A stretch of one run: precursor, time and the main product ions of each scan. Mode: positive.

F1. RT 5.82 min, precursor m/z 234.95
- medium (10 to 30%): 221.48	218.93	216.98	212.43	198.96	197.98	192.99	175.00	174.96	168.78	165.90	150.98	112.92	100.99	72.61
- strong (over 30%): 234.95	216.94	198.93

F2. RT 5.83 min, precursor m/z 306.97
- strong (over 30%): 306.98	297.19	288.95	288.93	270.95	267.94	261.96	258.98	250.43	245.89	243.95	234.95	223.40	222.42	216.97	207.98	173.02	162.46

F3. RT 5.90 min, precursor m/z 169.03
- strong (over 30%): 169.04	154.98	149.03	148.97	142.98	137.49	137.00	134.94	133.97	133.53	128.35	128.02	125.01	116.93	112.49	110.01	109.99	104.91

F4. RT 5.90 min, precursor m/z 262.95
- strong (over 30%): 262.99	261.02	246.93	244.93	242.97	234.95	216.93	210.47	198.93	177.00	174.99	164.97	158.98	136.93	135.98	133.98	129.01	107.20

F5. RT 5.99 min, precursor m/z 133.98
- weak (up to 10%): 134.07	64.71
- medium (10 to 30%): 134.21	128.99	125.97	116.46	110.98	106.96	101.95	97.96	88.95
- strong (over 30%): 133.98	124.97	116.93	115.97

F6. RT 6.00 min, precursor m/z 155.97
- medium (10 to 30%): 143.98	143.03	134.52	133.00	132.02	131.00	125.98	124.95	122.99	122.51	106.25	76.57
- strong (over 30%): 142.98	133.98	124.98	116.98	115.97	106.96

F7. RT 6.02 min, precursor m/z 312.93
- medium (10 to 30%): 295.93	291.40	287.71	282.07	277.92	269.92	256.96	253.53	234.95	233.92	232.91	214.11	182.96	153.25
- strong (over 30%): 312.93	294.92	276.90	258.90

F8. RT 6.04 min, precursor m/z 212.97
- medium (10 to 30%): 194.96	187.00	167.94	154.96	122.97	116.96	49.37
- strong (over 30%): 204.94	190.92	167.49	150.37	143.49	142.99	134.48	133.98	126.95	125.98	107.96

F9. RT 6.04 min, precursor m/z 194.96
- strong (over 30%): 179.99	174.49	173.96	172.99	170.97	170.04	160.49	157.03	156.97	153.53	152.95	141.98	140.98	134.94	132.95	105.03	100.94	52.84

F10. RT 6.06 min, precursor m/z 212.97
- medium (10 to 30%): 202.05	173.97	172.01	162.01	152.96	145.96	131.97	121.31	116.47	115.97
- strong (over 30%): 212.97	172.97	163.97	142.98	134.98	133.98	124.97	106.96

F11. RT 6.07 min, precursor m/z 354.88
- strong (over 30%): 354.87	346.04	339.41	336.89	330.97	324.57	305.95	304.96	299.90	294.85	284.92	264.90	260.35	258.97	257.91	253.91	220.96	137.05

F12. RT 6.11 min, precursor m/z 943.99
- weak (up to 10%): 944.13	931.40	915.92	899.99	866.67	833.44	833.35	795.89	709.82	159.02	147.84
- medium (10 to 30%): 944.22	870.92	841.93	819.73	763.72	756.76
- strong (over 30%): 944.00

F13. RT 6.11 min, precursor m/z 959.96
- weak (up to 10%): 945.70	859.68	828.27
- medium (10 to 30%): 960.08	957.99	947.05	927.64	911.83	858.66	848.19	742.32	708.37	666.75	632.01	159.03	153.04	58.49
- strong (over 30%): 959.96

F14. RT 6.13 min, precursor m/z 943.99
- weak (up to 10%): 944.20	940.31	928.29	879.71	867.92	865.96	817.63	732.20	640.74	571.06	508.72	472.45	214.10
- medium (10 to 30%): 738.26	634.86	159.03	137.05
- strong (over 30%): 943.99

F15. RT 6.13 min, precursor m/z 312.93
- medium (10 to 30%): 300.94	299.91	282.96	277.92	264.96	260.91	225.02	202.77	192.80	150.06	118.95
- strong (over 30%): 312.93	294.92	278.92	276.91	258.90	246.95	137.05

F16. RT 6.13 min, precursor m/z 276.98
- strong (over 30%): 257.94	244.11	237.03	235.94	234.95	216.94	215.95	210.98	200.97	200.47	198.95	198.93	195.91	184.94	182.97	180.95	165.92	149.03

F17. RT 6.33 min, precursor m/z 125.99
- medium (10 to 30%): 113.23
- strong (over 30%): 124.02	119.04	115.79	115.01	113.44	113.17	112.52	112.03	109.07	106.97	106.51	104.46	98.97	89.97

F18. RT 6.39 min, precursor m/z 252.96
- weak (up to 10%): 236.98	228.95	221.80	214.44	211.00	193.12	192.44	182.00	180.92	180.57
- medium (10 to 30%): 252.96	235.95	230.93	200.93	199.93
- strong (over 30%): 234.95	216.94	198.93

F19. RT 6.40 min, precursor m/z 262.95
- medium (10 to 30%): 183.94	138.05	63.84
- strong (over 30%): 246.13	244.94	244.56	242.46	235.96	228.12	221.43	218.15	216.95	202.09	198.96	193.00	169.20	166.56	137.04

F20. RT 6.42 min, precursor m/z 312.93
- strong (over 30%): 303.92	295.93	294.92	286.93	281.88	278.91	276.91	258.90	253.52	253.03	242.91	234.43	228.94	226.67	221.93	175.01	173.95	153.90

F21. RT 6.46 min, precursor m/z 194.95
- strong (over 30%): 194.98	191.94	179.92	174.98	167.44	167.01	163.02	160.53	152.95	138.95	138.53	138.05	133.98	132.98	121.10	116.93	106.01	59.20

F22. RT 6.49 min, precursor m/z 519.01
- strong (over 30%): 516.52	508.01	507.49	499.10	480.49	468.81	463.85	454.37	451.47	450.91	443.47	438.83	429.35	427.85	426.88	424.84	400.20	269.20

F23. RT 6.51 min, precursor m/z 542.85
- strong (over 30%): 516.98	509.89	507.98	507.52	498.50	487.24	482.89	480.99	480.48	478.84	464.87	459.90	446.87	436.81	410.84	341.92	337.90	95.01

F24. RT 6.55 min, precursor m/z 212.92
- medium (10 to 30%): 209.95	198.47	196.92	188.96	188.13	184.97	173.97	170.43	167.01	163.97	151.98	125.47	124.98	104.95	97.96	66.95
- strong (over 30%): 142.98	133.98

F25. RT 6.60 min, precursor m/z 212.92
- medium (10 to 30%): 200.95	194.96	186.00	185.02	172.97	163.96	144.00	142.98	125.97	106.96
- strong (over 30%): 154.96	143.99	136.95	133.98	125.48	124.98	116.47	115.97

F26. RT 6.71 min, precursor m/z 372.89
- medium (10 to 30%): 356.87	346.88	345.87	338.88	336.88	331.40	329.90	314.39	311.51	303.35	302.38	297.90	286.93	286.43	248.43	156.10	58.04
- strong (over 30%): 354.89

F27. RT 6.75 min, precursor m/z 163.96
- medium (10 to 30%): 162.46	160.91	154.49	143.48	140.01	135.49	134.98	124.89	116.97	116.93
- strong (over 30%): 154.01	147.00	142.99	134.95	133.98	124.98	115.97	110.97

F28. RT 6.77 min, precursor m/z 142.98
- medium (10 to 30%): 143.00	125.80	125.32	125.24	124.74	115.97	56.38
- strong (over 30%): 134.94	133.98	133.51	132.03	124.98	109.03	106.97	97.97	97.95	88.95	86.30

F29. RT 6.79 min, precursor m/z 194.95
- strong (over 30%): 179.99	178.91	176.93	175.43	174.97	172.99	172.95	172.24	157.99	157.03	156.97	154.95	152.96	141.50	138.97	136.93	134.94	118.92

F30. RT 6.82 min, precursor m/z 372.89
- strong (over 30%): 370.38	356.11	354.89	352.41	346.86	338.87	337.87	336.88	335.85	330.20	313.46	301.95	291.90	252.88	235.91	234.01	149.46	114.84

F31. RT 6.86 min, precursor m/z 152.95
- strong (over 30%): 152.96	144.01	141.50	134.96	134.94	129.02	127.51	124.50	117.01	113.96	111.51	110.98	109.02	92.77	91.02	76.34	64.94	56.91

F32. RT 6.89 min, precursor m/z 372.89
- medium (10 to 30%): 313.89	134.02
- strong (over 30%): 355.89	354.88	348.88	341.98	341.90	341.85	339.89	338.86	336.88	321.40	298.89	289.42	270.92	249.97	192.44	184.20

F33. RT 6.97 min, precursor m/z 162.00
- medium (10 to 30%): 115.97	69.03
- strong (over 30%): 154.96	143.47	142.98	139.55	137.63	136.95	133.98	130.05	124.98	118.50	116.97	115.01	107.46	98.96	97.96	65.12

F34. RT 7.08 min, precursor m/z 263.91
- strong (over 30%): 246.12	245.93	244.94	234.96	228.12	226.93	223.08	221.93	221.12	220.90	216.94	214.94	203.91	198.93	183.94	126.05	116.45	51.42

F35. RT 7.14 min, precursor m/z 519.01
- strong (over 30%): 509.99	508.50	508.01	507.49	507.44	499.01	498.50	487.32	480.47	442.47	433.48	425.50	390.35	389.89	388.86	369.88	367.36	215.51

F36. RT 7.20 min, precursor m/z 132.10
- medium (10 to 30%): 132.26	120.92	119.01	118.93	97.49
- strong (over 30%): 132.44	132.10	132.05	125.47	124.97	117.50	115.97	110.53	106.97	101.52	98.10	97.96	79.87

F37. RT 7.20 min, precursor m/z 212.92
- medium (10 to 30%): 212.98	212.92	194.95	153.04	134.94	126.97	126.22
- strong (over 30%): 212.96	142.98	137.05	135.98	134.98	134.48	133.98	125.47	124.97	115.97	106.97

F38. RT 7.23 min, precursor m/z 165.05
- medium (10 to 30%): 152.95	146.46	145.48	137.85	135.97	134.94	133.82	132.02	117.50	116.97	98.97	97.96
- strong (over 30%): 142.98	133.98	125.97	124.97	115.97	106.96

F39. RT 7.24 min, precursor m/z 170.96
- strong (over 30%): 163.96	160.03	154.96	154.94	152.95	142.92	134.94	133.98	132.02	124.98	122.96	122.00	117.93	111.96	110.98	97.96	97.76	55.26

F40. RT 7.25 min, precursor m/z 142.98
- medium (10 to 30%): 143.08	136.48	134.94	124.98	120.94	107.47	97.03	82.27
- strong (over 30%): 142.98	133.98	106.96	88.95

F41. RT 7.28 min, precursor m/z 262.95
- strong (over 30%): 260.96	257.93	246.93	244.94	238.89	231.94	230.94	223.50	216.94	214.12	206.98	200.63	198.93	193.96	185.98	153.04	134.95	115.97

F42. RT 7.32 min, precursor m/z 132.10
- strong (over 30%): 132.10	128.99	125.48	124.98	122.98	116.92	115.97	114.01	106.96	103.82	101.93	100.96	98.02	97.96	96.51	88.95	77.09	52.23

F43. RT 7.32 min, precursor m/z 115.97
- strong (over 30%): 110.97	103.98	97.47	96.51	66.44	55.57

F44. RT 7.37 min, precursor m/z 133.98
- weak (up to 10%): 134.14	125.29	104.83
- medium (10 to 30%): 131.49	107.96	61.52
- strong (over 30%): 133.98	132.10	125.97	125.47	124.97	117.00	116.94	115.97	106.96	97.96	88.95

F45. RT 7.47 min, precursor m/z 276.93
- strong (over 30%): 253.00	243.40	236.99	234.98	234.96	219.11	216.97	211.90	203.02	198.98	198.93	194.91	187.11	181.96	180.95	177.91	134.94	133.05

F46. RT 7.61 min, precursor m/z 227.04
- strong (over 30%): 218.01	201.96	199.01	198.99	187.96	184.97	181.13	178.49	175.97	175.15	166.96	153.05	147.98	138.96	134.94	133.05	128.96	87.90

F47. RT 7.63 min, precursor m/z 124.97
- medium (10 to 30%): 123.06	116.94	115.94	113.09	108.74	108.65
- strong (over 30%): 115.97	110.04	106.96	105.05

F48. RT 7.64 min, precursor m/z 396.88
- strong (over 30%): 387.90	378.96	366.88	361.37	356.41	355.45	354.88	349.42	346.90	303.87	302.87	297.42	286.98	276.98	267.07	215.90	153.04	86.34

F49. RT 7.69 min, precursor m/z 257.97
- strong (over 30%): 236.04	234.93	228.96	227.04	207.10	205.03	187.41	182.08	180.06	178.77	158.93	152.98	143.00	140.92	134.05	133.98	107.97	101.96

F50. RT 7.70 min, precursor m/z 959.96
- weak (up to 10%): 960.16	958.07	919.90	868.28	866.78	842.24	835.73	808.37	765.79	724.78	722.35	680.33	267.05	245.08	212.98	136.76
- medium (10 to 30%): 841.86
- strong (over 30%): 959.97

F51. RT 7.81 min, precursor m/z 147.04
- medium (10 to 30%): 143.48	142.98	135.03	134.00	125.47	123.01	117.53	108.48	106.96	106.54	98.46	97.96	93.03	71.70
- strong (over 30%): 134.94	133.98	124.97	115.97

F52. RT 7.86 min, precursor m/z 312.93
- medium (10 to 30%): 311.19	288.90	280.48	273.06	263.01	249.09	176.45	89.02
- strong (over 30%): 312.93	295.92	294.92	280.39	276.91	266.54	261.87	251.00	247.42	57.59

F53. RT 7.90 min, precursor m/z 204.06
- strong (over 30%): 200.95	184.97	180.04	171.53	169.04	168.50	167.06	166.96	164.97	160.03	156.97	154.95	152.95	151.37	151.02	137.96	115.16	101.98

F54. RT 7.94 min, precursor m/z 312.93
- strong (over 30%): 312.93	308.93	299.91	294.92	277.91	276.91	270.92	264.05	260.91	260.81	260.00	257.67	228.80	221.92	217.04	207.16	170.00	164.87

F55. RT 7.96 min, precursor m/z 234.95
- medium (10 to 30%): 234.55	206.07	199.01	197.95	195.01	188.50	169.00	168.93	134.96	133.04	113.04
- strong (over 30%): 234.95	228.96	218.94	216.94	201.95	200.94	198.93

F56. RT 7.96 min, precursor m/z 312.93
- medium (10 to 30%): 313.04	291.39	277.90	264.56	258.90	219.92	215.02	163.94	151.03	128.54	79.39	75.93
- strong (over 30%): 312.93	299.90	296.91	294.92	290.89	276.91

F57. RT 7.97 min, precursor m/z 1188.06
- weak (up to 10%): 1017.27	949.46	945.98	945.28	943.84	938.55	908.07	533.20	268.07	267.10
- medium (10 to 30%): 944.99	944.12	265.21	232.78	229.18	203.14
- strong (over 30%): 943.99	267.06

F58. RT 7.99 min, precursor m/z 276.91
- medium (10 to 30%): 269.92	254.92	253.04	239.06	235.92	208.91	198.96	197.92	196.09	162.94	161.58	134.94	58.74
- strong (over 30%): 252.96	234.95	231.93	216.95	180.95

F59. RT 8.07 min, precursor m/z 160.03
- strong (over 30%): 157.05	150.98	146.01	145.76	142.99	134.98	133.98	126.97	117.96	116.55	110.53	108.96	108.52	107.96	106.99	98.96	96.94	60.92

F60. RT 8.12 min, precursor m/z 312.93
- strong (over 30%): 313.06	312.93	294.91	294.45	276.91	258.90	250.38	237.96	231.93	229.01	217.04	208.96	183.06	150.98	149.05	133.06	115.04	110.97

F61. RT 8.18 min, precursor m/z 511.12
- medium (10 to 30%): 493.79	469.91	454.81	452.49	450.75	432.93	399.94	392.55	378.35	358.98	346.87	330.37	292.42	269.09	267.49	267.19
- strong (over 30%): 386.09	267.06

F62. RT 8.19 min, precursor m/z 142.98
- weak (up to 10%): 109.31
- medium (10 to 30%): 134.94
- strong (over 30%): 140.95	134.48	133.98	131.00	124.98	121.97	115.97	113.99	97.96	61.51

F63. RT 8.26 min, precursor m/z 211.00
- medium (10 to 30%): 208.02	172.97	169.03	165.06	146.45	145.95	97.96	97.00	78.93
- strong (over 30%): 205.01	187.00	169.00	163.96	146.95	134.94	133.98	124.98	106.96

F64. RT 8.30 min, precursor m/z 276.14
- strong (over 30%): 257.93	257.88	254.91	252.96	246.99	237.01	235.94	234.95	230.94	216.94	206.91	200.54	192.96	191.02	180.95	162.94	160.90	101.11

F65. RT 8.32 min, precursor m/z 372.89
- strong (over 30%): 370.89	356.43	354.89	347.91	347.04	338.88	336.87	334.27	330.90	318.85	308.44	306.89	291.37	263.97	249.56	231.04	169.00	110.98

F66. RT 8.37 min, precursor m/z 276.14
- medium (10 to 30%): 273.15	239.93	230.44	226.90	216.97	216.91	214.94	208.11	200.93	198.94	180.97
- strong (over 30%): 234.96	217.94	216.94	182.95	181.95	180.94	170.96

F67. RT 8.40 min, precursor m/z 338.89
- strong (over 30%): 339.25	338.89	325.86	323.92	321.90	308.91	299.91	290.90	284.86	277.97	275.91	264.04	261.92	251.91	234.98	233.90	184.87	180.95

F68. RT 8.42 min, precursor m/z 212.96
- strong (over 30%): 194.96	194.91	164.97	163.96	156.98	156.40	154.95	145.97	143.94	142.98	142.00	136.95	134.94	134.48	133.98	125.99	124.98	98.96

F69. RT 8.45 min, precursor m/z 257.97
- strong (over 30%): 257.97	256.26	252.95	248.95	234.94	232.93	232.91	231.06	230.93	200.94	196.06	182.94	176.91	172.97	154.97	153.27	142.99	106.96

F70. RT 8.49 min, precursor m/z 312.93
- strong (over 30%): 312.96	312.93	298.40	296.94	296.90	295.93	294.92	279.05	276.91	272.42	269.92	263.91	258.90	248.92	244.41	238.98	194.91	58.46

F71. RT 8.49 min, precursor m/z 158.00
- medium (10 to 30%): 144.98	142.98	141.95	138.96	134.94	126.97	126.07	116.94	99.98	97.97	88.95	48.30
- strong (over 30%): 133.98	124.97	116.98	115.97	106.99	106.96

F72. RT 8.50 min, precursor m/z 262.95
- strong (over 30%): 262.95	255.94	252.96	244.94	239.94	235.95	234.95	226.93	219.15	214.94	205.11	198.94	193.00	172.97	149.33	146.99	124.98	79.28

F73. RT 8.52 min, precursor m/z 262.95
- strong (over 30%): 262.94	244.93	238.92	234.95	226.93	221.93	218.94	216.94	212.05	211.92	195.93	183.96	172.96	164.98	142.99	128.11	78.37	52.87

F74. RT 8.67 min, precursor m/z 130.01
- medium (10 to 30%): 121.30	116.99
- strong (over 30%): 125.99	116.93	115.50	115.48	109.08	107.98	97.49	95.75	92.84	87.25	77.39	74.53	64.47	57.91

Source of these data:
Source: Mus musculus
MS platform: maXis
Material: intestine
Dataset: Autism MIA mouse model 20140808
Repository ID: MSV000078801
